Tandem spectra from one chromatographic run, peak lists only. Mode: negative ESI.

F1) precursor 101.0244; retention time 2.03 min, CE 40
89.966 999

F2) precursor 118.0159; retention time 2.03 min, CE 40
66.010 87
74.025 83
87.952 49
90.010 322
100.926 225
101.003 39
118.016 999

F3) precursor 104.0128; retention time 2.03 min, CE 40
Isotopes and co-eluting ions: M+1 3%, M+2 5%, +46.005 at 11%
58.038 72
62.134 40
104.013 999

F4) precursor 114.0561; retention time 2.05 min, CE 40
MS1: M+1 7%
50.247 99
52.742 95
61.659 96
70.707 107
106.656 102
114.056 999

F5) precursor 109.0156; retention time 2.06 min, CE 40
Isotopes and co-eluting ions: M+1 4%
66.010 62
84.872 53
109.016 999

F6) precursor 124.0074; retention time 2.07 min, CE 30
79.957 209
124.007 999

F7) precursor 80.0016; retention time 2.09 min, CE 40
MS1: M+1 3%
61.653 24
76.295 24
80.002 999

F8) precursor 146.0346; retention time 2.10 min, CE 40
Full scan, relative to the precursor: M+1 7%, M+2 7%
66.010 999
144.046 483
146.036 334

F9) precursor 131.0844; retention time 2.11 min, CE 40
83.070 650
85.085 999

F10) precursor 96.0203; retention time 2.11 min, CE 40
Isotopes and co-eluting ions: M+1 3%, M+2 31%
52.107 25
67.491 23
96.020 999

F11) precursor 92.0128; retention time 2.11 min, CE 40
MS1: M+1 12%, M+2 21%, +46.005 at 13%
53.912 225
65.015 681
66.010 999

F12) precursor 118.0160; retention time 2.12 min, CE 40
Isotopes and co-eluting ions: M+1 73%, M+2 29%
74.025 868
90.010 526
100.926 535
118.016 999

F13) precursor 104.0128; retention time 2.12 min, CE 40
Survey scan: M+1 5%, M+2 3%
57.035 56
58.038 120
104.013 999

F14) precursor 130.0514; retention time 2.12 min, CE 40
84.082 999
130.054 450

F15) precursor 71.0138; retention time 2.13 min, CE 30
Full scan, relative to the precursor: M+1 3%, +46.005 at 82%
51.364 34
71.014 999

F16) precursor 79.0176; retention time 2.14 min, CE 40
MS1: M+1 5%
64.855 104
79.018 999

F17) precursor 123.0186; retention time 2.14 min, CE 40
64.970 60
76.057 57
79.957 999
94.981 507
123.020 289

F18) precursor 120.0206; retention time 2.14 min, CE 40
61.988 78
65.015 20
66.010 139
93.021 999

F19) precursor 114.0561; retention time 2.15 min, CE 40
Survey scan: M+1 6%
67.824 143
68.996 134
114.056 999

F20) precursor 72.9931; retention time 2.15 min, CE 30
72.993 89
73.029 999

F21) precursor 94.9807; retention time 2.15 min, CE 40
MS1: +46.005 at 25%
76.970 850
94.981 999

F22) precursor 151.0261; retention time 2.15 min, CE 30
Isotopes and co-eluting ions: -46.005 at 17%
108.021 209
151.026 999

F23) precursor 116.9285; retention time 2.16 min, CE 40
64.007 105
66.010 261
74.025 218
90.010 999
100.926 583

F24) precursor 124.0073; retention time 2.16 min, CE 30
79.957 240
124.007 999

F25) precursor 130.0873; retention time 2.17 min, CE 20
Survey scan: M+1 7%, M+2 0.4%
84.082 6
130.087 999

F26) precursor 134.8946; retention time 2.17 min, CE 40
66.010 180
83.037 9
92.025 41
93.021 107
99.926 45
108.032 101
110.941 8
134.895 999

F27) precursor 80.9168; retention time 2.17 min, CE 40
66.090 43
70.074 47
80.917 999

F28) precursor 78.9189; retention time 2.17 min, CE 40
51.441 46
63.877 41
78.919 999

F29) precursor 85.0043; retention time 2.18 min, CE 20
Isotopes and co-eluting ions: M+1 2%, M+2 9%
57.102 999
58.697 796
64.923 914
73.024 756
73.309 884
81.284 831

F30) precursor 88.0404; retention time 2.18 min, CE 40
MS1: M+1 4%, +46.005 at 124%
59.014 89
88.040 999

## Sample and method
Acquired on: Thermo Orbitrap Exploris 120
Preparation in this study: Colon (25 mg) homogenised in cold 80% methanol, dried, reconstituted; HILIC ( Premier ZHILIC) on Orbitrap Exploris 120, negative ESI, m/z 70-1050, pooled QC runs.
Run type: pooled QC
This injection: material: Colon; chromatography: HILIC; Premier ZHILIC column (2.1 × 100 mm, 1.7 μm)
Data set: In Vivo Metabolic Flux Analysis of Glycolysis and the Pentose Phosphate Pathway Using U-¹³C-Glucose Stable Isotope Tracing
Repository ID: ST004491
